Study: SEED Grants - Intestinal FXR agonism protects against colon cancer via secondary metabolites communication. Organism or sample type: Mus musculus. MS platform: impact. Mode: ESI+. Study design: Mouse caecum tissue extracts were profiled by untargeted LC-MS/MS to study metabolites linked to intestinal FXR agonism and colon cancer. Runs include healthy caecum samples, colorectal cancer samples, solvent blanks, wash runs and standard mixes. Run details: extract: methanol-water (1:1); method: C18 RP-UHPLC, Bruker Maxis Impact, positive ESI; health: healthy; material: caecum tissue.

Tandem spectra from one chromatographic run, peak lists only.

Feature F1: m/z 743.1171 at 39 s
MZ:
622.027, 623.033, 105.070, 540.002, 122.098, 624.036
Height:
100, 13, 12, 4, 4, 3

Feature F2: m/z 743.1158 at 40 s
MZ:
622.029, 623.034, 105.069, 122.096, 540.010, 475.998, 106.074
Height:
100, 25, 16, 9, 5, 3, 3

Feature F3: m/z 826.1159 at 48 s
MZ:
622.029, 188.070, 623.032, 205.097, 189.074, 146.060, 624.036
Height:
100, 31, 13, 8, 3, 3, 2

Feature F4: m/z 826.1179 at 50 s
MZ:
622.029, 188.071, 623.033, 205.098, 189.074, 540.005
Height:
100, 28, 13, 9, 3, 2

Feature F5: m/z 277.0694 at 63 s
MZ:
277.072, 149.011, 190.032, 258.058, 233.084, 259.063, 199.094, 216.011, 217.014, 260.058, 176.999, 98.097, 150.008, 96.937, 213.037, 191.040, 232.083, 135.023
Height:
100, 46, 37, 37, 27, 23, 22, 20, 19, 17, 16, 16, 16, 16, 16, 15, 14, 14

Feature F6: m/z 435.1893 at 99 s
MZ:
179.058, 207.053, 293.125, 225.064, 189.043, 247.122, 161.048, 143.036, 171.037, 275.117, 229.109, 339.136, 321.117, 235.049, 257.108, 311.134, 84.959, 177.052
Height:
100, 86, 76, 74, 62, 56, 49, 38, 29, 28, 26, 16, 15, 14, 12, 12, 11, 10

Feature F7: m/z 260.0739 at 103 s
MZ:
260.076, 167.023, 133.009, 242.063, 110.975, 137.027, 243.064, 171.066, 244.081, 217.090, 203.087, 140.044, 117.056, 103.055, 207.027, 130.069, 157.099, 116.985
Height:
100, 23, 20, 15, 11, 9, 7, 7, 7, 6, 6, 6, 6, 6, 6, 5, 5, 5

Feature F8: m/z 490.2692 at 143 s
MZ:
217.136, 147.075, 246.146, 172.119, 218.138, 104.053, 148.081, 130.052, 245.133, 177.070, 229.116, 247.144, 233.141, 219.134, 298.888, 143.081, 359.915, 351.777
Height:
100, 31, 17, 16, 15, 12, 12, 12, 10, 7, 7, 7, 7, 6, 6, 5, 5, 5

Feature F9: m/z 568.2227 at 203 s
MZ:
197.119, 198.121, 196.113, 183.102
Height:
100, 16, 14, 3

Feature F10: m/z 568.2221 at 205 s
MZ:
197.118, 198.122, 196.112
Height:
100, 17, 10

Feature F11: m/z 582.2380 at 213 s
MZ:
211.134, 212.137, 210.129, 197.118, 456.278
Height:
100, 16, 11, 8, 4

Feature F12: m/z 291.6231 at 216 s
MZ:
197.119, 183.101, 106.071, 211.132, 198.124, 196.113, 272.129, 120.082, 148.043, 212.139, 99.062, 225.153, 98.055, 99.045, 212.109, 202.103, 214.119, 120.044
Height:
100, 43, 32, 20, 19, 16, 12, 12, 12, 12, 11, 11, 10, 10, 9, 9, 8, 8

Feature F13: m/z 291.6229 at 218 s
MZ:
197.118, 106.070, 211.135, 198.122, 214.118, 210.126, 196.110, 229.144, 183.106, 212.137, 120.080, 202.107, 145.052, 98.055, 184.110, 211.098, 166.077, 132.047
Height:
100, 37, 24, 14, 13, 12, 12, 9, 9, 9, 8, 6, 6, 6, 6, 5, 5, 5

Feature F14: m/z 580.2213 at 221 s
MZ:
211.134, 212.137, 210.127, 197.119, 482.260, 452.255
Height:
100, 18, 11, 7, 3, 3

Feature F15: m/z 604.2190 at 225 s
MZ:
211.134, 212.136, 210.127, 195.104
Height:
100, 16, 10, 3

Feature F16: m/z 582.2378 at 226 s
MZ:
211.134, 212.138, 210.127
Height:
100, 15, 11

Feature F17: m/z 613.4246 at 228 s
MZ:
213.160, 185.166, 326.244, 425.313, 214.163, 538.393, 281.222, 327.245, 397.319, 345.139, 298.118, 426.308, 156.077, 203.012, 197.121, 149.132, 189.127, 190.135
Height:
100, 45, 40, 14, 13, 8, 8, 7, 5, 5, 5, 4, 4, 4, 4, 4, 4, 4

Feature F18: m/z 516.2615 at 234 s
MZ:
227.129, 516.260, 213.113, 228.129, 212.107, 197.118, 501.237, 214.117, 226.118, 513.222, 283.096, 405.985, 470.230, 357.151, 268.006, 167.020, 269.935, 353.011
Height:
100, 49, 49, 23, 20, 13, 8, 8, 7, 6, 5, 4, 4, 4, 4, 4, 4, 4

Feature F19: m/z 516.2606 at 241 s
MZ:
227.129, 228.132, 226.121, 197.119, 212.105, 213.112, 516.263, 514.263, 185.092, 183.102, 196.113, 513.255, 229.138
Height:
100, 13, 12, 8, 7, 6, 6, 3, 2, 2, 2, 2, 2

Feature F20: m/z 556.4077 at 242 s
MZ:
213.159, 185.164, 326.241, 214.163, 183.104, 231.171, 327.245, 186.168, 397.323, 269.074, 412.708, 390.116, 132.081, 365.285, 373.076, 385.213, 392.108, 132.102
Height:
100, 57, 16, 14, 10, 10, 9, 8, 7, 6, 5, 5, 5, 5, 5, 5, 5, 5

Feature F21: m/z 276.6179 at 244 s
MZ:
183.103, 197.118, 182.095, 184.108, 198.123, 272.141, 169.089, 200.105, 181.091, 119.073, 230.151
Height:
100, 28, 15, 14, 14, 3, 3, 3, 2, 2, 2

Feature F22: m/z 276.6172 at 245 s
MZ:
183.103, 197.117, 182.095, 184.105, 272.141, 169.088, 181.083, 196.117, 195.093, 151.088, 224.098, 210.106, 132.046, 119.074, 83.087, 108.040, 92.048, 239.045
Height:
100, 23, 19, 12, 6, 6, 5, 5, 4, 4, 4, 3, 3, 3, 3, 3, 3, 2

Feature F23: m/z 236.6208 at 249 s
MZ:
183.103, 166.076, 199.074, 184.106, 182.096, 167.078, 181.087, 198.069, 146.058, 168.076, 165.069, 152.061, 147.065, 200.077, 162.052, 169.088, 131.064, 147.042
Height:
100, 33, 27, 23, 17, 8, 8, 7, 6, 6, 6, 4, 4, 4, 4, 4, 3, 3

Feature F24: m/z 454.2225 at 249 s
MZ:
183.104, 182.091, 324.116, 184.108, 451.296, 180.102, 88.048, 164.940, 293.031, 234.054, 226.100, 354.161, 103.057, 332.133, 363.092, 173.138, 368.172, 252.046
Height:
100, 21, 14, 12, 12, 9, 9, 8, 8, 7, 7, 7, 7, 7, 7, 7, 6, 6

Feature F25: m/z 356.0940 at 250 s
MZ:
236.066, 235.058, 228.051, 249.061, 229.058, 256.063, 257.071, 243.076, 255.069, 245.070, 266.077, 248.069, 250.059, 275.077, 247.058, 220.047, 221.044, 222.053
Height:
100, 52, 45, 38, 31, 29, 25, 24, 17, 16, 15, 14, 13, 12, 11, 10, 10, 9

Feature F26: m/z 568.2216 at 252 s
MZ:
211.134, 230.154, 213.113, 212.137, 210.130, 495.318, 197.118, 356.117, 159.075, 337.258, 214.115, 212.104, 198.121, 197.140, 241.117, 231.161, 496.323, 159.116
Height:
100, 27, 27, 17, 7, 6, 6, 5, 4, 4, 4, 4, 3, 3, 3, 3, 3, 3

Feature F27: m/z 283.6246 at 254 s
MZ:
197.118, 211.133, 196.112, 198.123, 212.140, 183.102, 214.123, 119.071, 210.126, 232.134, 199.126
Height:
100, 15, 13, 13, 8, 4, 3, 3, 2, 2, 2

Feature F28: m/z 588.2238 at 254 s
MZ:
211.134, 212.137, 210.127, 462.263, 506.251, 197.118, 463.262, 507.256, 570.218
Height:
100, 13, 12, 9, 9, 5, 3, 3, 2

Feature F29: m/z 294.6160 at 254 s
MZ:
211.134, 197.119, 198.122, 212.139, 210.127, 195.102, 196.112, 183.100, 274.222, 158.091, 225.164, 202.879, 275.215, 119.076, 106.071, 235.216, 96.067, 151.004
Height:
100, 94, 14, 12, 11, 10, 8, 8, 6, 5, 4, 3, 3, 3, 3, 3, 3, 3

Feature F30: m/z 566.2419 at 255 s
MZ:
211.134, 212.137, 210.128, 197.119, 440.277
Height:
100, 17, 11, 4, 3

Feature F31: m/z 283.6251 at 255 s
MZ:
197.118, 198.124, 196.112, 211.137, 120.049, 183.105, 105.035, 210.129, 212.146, 182.105, 194.009, 214.124, 201.012, 183.016, 131.069, 135.056, 223.120, 144.959
Height:
100, 28, 22, 19, 8, 7, 6, 5, 5, 4, 4, 4, 4, 4, 4, 4, 4, 4

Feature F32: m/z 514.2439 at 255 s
MZ:
211.133, 197.119, 210.127, 212.137, 514.249
Height:
100, 14, 13, 13, 2

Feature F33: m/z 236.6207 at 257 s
MZ:
183.102, 184.106, 166.076, 182.095, 144.042, 172.040, 199.072, 181.086, 167.079, 146.059, 200.074, 165.074, 182.066, 169.088, 201.114, 92.055, 180.080, 163.063
Height:
100, 30, 22, 20, 11, 10, 9, 8, 7, 6, 5, 4, 4, 4, 4, 4, 3, 3

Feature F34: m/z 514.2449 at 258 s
MZ:
211.134, 212.138, 197.118, 210.128, 211.098, 227.127, 196.112, 212.104
Height:
100, 14, 11, 10, 7, 4, 3, 2

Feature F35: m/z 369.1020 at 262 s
MZ:
249.074, 262.063, 248.066, 256.078, 241.058, 279.083, 250.067, 268.085, 242.065, 258.077, 234.050, 236.067, 253.058, 263.069, 235.061, 272.071, 269.077, 278.083
Height:
100, 55, 36, 35, 31, 20, 19, 19, 18, 14, 12, 12, 11, 10, 10, 9, 9, 9

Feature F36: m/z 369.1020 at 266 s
MZ:
249.074, 256.081, 248.069, 241.059, 262.065, 242.067, 269.075, 270.080, 279.084, 234.051, 236.067, 235.058, 255.058, 250.079, 254.056, 243.077, 260.067, 255.079
Height:
100, 40, 35, 35, 34, 18, 15, 14, 10, 10, 9, 8, 8, 7, 7, 7, 7, 7

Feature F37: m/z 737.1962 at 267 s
MZ:
617.185, 618.189, 616.177, 615.188, 737.195, 619.196, 622.025, 545.167, 544.166, 644.003, 197.120, 516.594, 609.005, 172.016, 587.651, 129.098, 546.167, 620.206
Height:
100, 50, 14, 11, 10, 10, 6, 5, 3, 3, 3, 3, 3, 3, 3, 2, 2, 2

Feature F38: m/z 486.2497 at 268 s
MZ:
197.118, 198.122, 196.112
Height:
100, 17, 12

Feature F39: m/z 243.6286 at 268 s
MZ:
183.103, 197.119, 182.095, 184.106, 198.122, 181.088, 166.075, 146.060, 162.055, 155.084, 163.063, 171.105, 196.109, 169.088
Height:
100, 35, 20, 12, 7, 5, 4, 4, 3, 3, 3, 3, 3, 2

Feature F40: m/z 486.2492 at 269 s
MZ:
197.118, 196.112, 198.121
Height:
100, 14, 13

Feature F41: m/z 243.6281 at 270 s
MZ:
183.103, 197.117, 182.097, 228.233, 123.044, 198.121, 147.044, 181.083, 172.035, 146.056, 184.109, 198.215, 178.090, 173.068, 167.078, 219.888, 143.070, 144.071
Height:
100, 36, 29, 16, 11, 10, 7, 7, 7, 7, 6, 6, 6, 6, 5, 5, 5, 5

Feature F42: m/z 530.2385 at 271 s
MZ:
225.113, 183.103, 224.106, 241.144, 184.085, 182.098, 197.119, 527.294, 226.114, 242.148, 196.111, 210.131, 184.108, 177.074, 240.138, 513.334, 215.042, 528.294
Height:
100, 28, 22, 17, 12, 10, 10, 8, 8, 6, 6, 6, 5, 5, 5, 5, 4, 4

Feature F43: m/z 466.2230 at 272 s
MZ:
197.118, 183.102, 198.121, 196.111, 182.095, 184.104, 158.104, 157.100
Height:
100, 31, 16, 12, 5, 2, 2, 2

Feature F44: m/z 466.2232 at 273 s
MZ:
197.118, 183.103, 196.112, 198.120, 466.230, 182.094, 184.108, 107.049, 446.293, 203.174, 358.712, 285.146, 171.069, 441.317, 415.242, 145.100, 209.056, 310.079
Height:
100, 30, 10, 9, 6, 5, 4, 3, 3, 3, 3, 3, 2, 2, 2, 2, 2, 2

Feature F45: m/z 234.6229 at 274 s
MZ:
183.104, 197.118, 182.096, 172.038, 198.126, 181.085, 144.043, 184.105, 116.050, 163.062, 159.065, 91.046, 170.100, 134.057, 145.052, 167.085, 196.108, 201.082
Height:
100, 75, 31, 26, 13, 13, 11, 9, 9, 9, 8, 8, 6, 6, 5, 5, 5, 5

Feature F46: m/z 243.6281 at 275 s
MZ:
183.103, 197.118, 182.096, 172.039, 198.122, 184.106, 196.112, 99.062, 144.045, 200.106, 170.078, 116.049, 181.087, 146.059, 91.047, 92.053, 166.075, 163.065
Height:
100, 89, 29, 19, 14, 14, 13, 12, 12, 10, 7, 6, 6, 5, 5, 4, 4, 3

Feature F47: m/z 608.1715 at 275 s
MZ:
608.172, 549.159, 180.100, 211.135, 197.114, 550.166, 182.131, 267.113, 492.123, 123.074, 163.113, 462.204, 212.142, 303.173, 318.191, 487.128, 311.137, 313.084
Height:
100, 39, 24, 16, 13, 10, 10, 9, 9, 8, 7, 7, 7, 7, 7, 6, 6, 6

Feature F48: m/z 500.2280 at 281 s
MZ:
211.097, 210.092, 212.099, 183.102, 184.087, 197.117, 211.134
Height:
100, 13, 11, 8, 7, 6, 5

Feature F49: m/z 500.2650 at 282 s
MZ:
211.134, 197.118, 500.264, 212.137, 210.127, 198.122, 196.112
Height:
100, 33, 26, 16, 6, 5, 3

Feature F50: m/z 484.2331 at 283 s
MZ:
197.118, 198.121, 196.110
Height:
100, 16, 11

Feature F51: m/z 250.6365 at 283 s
MZ:
197.118, 198.121, 196.112, 211.132, 182.096, 212.138, 183.103, 163.063, 210.127, 199.127, 214.118
Height:
100, 15, 15, 12, 7, 5, 4, 4, 3, 2, 2

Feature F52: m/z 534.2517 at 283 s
MZ:
225.113, 197.118, 226.117, 183.101, 198.122, 184.091, 196.111, 211.136, 156.076, 531.363, 224.110, 227.125, 212.133, 199.145
Height:
100, 52, 33, 17, 9, 7, 6, 6, 4, 4, 3, 3, 3, 2

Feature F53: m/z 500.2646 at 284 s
MZ:
211.134, 197.118, 500.264, 212.137, 210.128, 196.112, 198.122
Height:
100, 42, 19, 16, 12, 6, 6

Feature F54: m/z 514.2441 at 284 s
MZ:
225.113, 183.102, 226.116, 224.107, 184.086, 211.133, 182.097
Height:
100, 30, 13, 9, 8, 4, 4

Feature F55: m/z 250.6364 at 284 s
MZ:
197.118, 196.111, 198.121, 211.135, 183.102, 212.138, 162.054, 182.096, 185.116, 210.126, 181.086
Height:
100, 22, 13, 7, 5, 4, 3, 3, 3, 2, 2

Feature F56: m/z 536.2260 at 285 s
MZ:
197.118, 536.226, 198.122, 225.112, 196.113, 183.101, 226.115, 184.105, 211.098, 362.230, 182.104, 432.245, 483.307, 501.322, 161.129, 533.347, 167.019, 175.118
Height:
100, 35, 21, 11, 11, 6, 4, 4, 4, 4, 3, 2, 2, 2, 2, 2, 2, 2

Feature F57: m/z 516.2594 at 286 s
MZ:
225.113, 183.102, 226.117, 184.087, 224.105, 182.097, 211.132, 179.094, 211.099
Height:
100, 25, 12, 10, 8, 5, 4, 3, 2

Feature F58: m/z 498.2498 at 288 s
MZ:
211.134, 197.118, 212.137, 210.128, 211.098, 196.111
Height:
100, 12, 12, 9, 5, 3

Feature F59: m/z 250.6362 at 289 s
MZ:
197.118, 211.134, 98.055, 196.112, 198.122, 106.070, 172.039, 212.139, 214.120, 163.062, 166.076, 183.103, 210.128, 182.094, 99.060, 144.043, 116.049, 167.083
Height:
100, 23, 23, 16, 16, 15, 9, 7, 6, 5, 5, 4, 4, 4, 3, 3, 3, 2

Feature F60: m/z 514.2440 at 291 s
MZ:
225.113, 183.102, 226.116, 224.107, 184.087, 182.098
Height:
100, 28, 13, 10, 6, 4

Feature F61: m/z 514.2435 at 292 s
MZ:
225.113, 183.102, 226.117, 184.087, 224.107, 182.096
Height:
100, 20, 15, 9, 7, 5

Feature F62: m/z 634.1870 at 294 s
MZ:
634.187, 575.175, 576.175, 632.187, 591.164, 518.138, 197.117, 211.132, 573.178, 519.153, 577.176, 546.134, 619.168, 226.932, 495.229, 545.175, 574.176, 531.143
Height:
100, 26, 11, 6, 4, 3, 3, 3, 2, 2, 2, 2, 2, 1, 1, 1, 1, 1

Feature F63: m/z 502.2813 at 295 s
MZ:
197.118, 211.134, 502.281, 196.111, 212.137, 198.122, 210.127, 487.258, 211.098, 179.091, 213.141
Height:
100, 92, 67, 17, 15, 10, 7, 5, 5, 2, 2

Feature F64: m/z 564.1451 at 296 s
MZ:
564.144, 505.132, 506.136, 225.117, 562.146, 503.137, 446.118, 546.124, 504.143, 447.124, 507.137, 183.103, 291.092, 522.089, 226.115, 135.037, 86.101, 132.989
Height:
100, 51, 13, 6, 5, 5, 3, 3, 2, 2, 2, 2, 2, 1, 1, 1, 1, 1

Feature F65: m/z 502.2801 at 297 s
MZ:
211.097, 197.118, 211.134, 212.101, 502.280, 183.103, 184.087, 198.121, 212.137, 196.111, 210.128, 210.091, 213.102, 119.084
Height:
100, 39, 33, 21, 14, 14, 9, 8, 8, 7, 6, 6, 3, 3

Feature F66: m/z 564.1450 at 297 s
MZ:
564.144, 505.133, 506.136, 446.121, 562.148, 503.132, 507.137, 225.122, 213.128, 562.333, 395.108, 183.110, 504.147, 295.955, 525.316, 258.140, 556.529, 174.054
Height:
100, 57, 21, 7, 5, 4, 3, 3, 2, 2, 2, 2, 1, 1, 1, 1, 1, 1

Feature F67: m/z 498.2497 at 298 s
MZ:
211.097, 211.133, 210.092, 212.100, 197.118, 183.103, 184.086, 212.137, 210.129, 498.252
Height:
100, 29, 14, 10, 8, 7, 5, 4, 3, 2

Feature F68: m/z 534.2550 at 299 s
MZ:
197.117, 263.060, 262.051, 196.111, 198.123, 447.242, 264.062, 181.084, 184.105, 161.128, 499.389, 517.383, 183.102, 532.384, 211.141, 130.085, 154.081, 226.116
Height:
100, 100, 22, 14, 9, 8, 6, 5, 5, 4, 4, 4, 4, 3, 3, 3, 3, 3

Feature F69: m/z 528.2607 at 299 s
MZ:
239.129, 183.103, 525.311, 238.123, 182.096, 240.129, 225.114, 184.088, 211.133, 465.248, 483.263, 179.094, 227.133, 427.031, 447.240, 429.230, 355.264, 243.147
Height:
100, 61, 19, 14, 13, 13, 11, 11, 7, 7, 6, 6, 5, 5, 5, 5, 5, 5

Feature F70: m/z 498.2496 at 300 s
MZ:
211.134, 197.118, 212.137, 210.128, 196.110, 498.247, 304.169
Height:
100, 16, 12, 11, 5, 3, 3

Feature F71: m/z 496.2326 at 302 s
MZ:
211.134, 210.128, 197.118, 196.112, 212.137
Height:
100, 35, 26, 10, 3

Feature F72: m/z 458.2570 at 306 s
MZ:
183.102, 184.106, 182.096, 199.149, 187.149, 185.129, 397.314, 159.119, 185.111
Height:
100, 19, 10, 6, 4, 3, 2, 2, 2

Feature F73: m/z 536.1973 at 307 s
MZ:
183.103, 263.059, 182.096, 184.108, 264.062, 197.122, 211.133, 262.055, 265.059
Height:
100, 43, 15, 10, 8, 3, 3, 2, 2

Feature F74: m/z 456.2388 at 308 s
MZ:
183.102, 182.096, 184.106
Height:
100, 13, 12
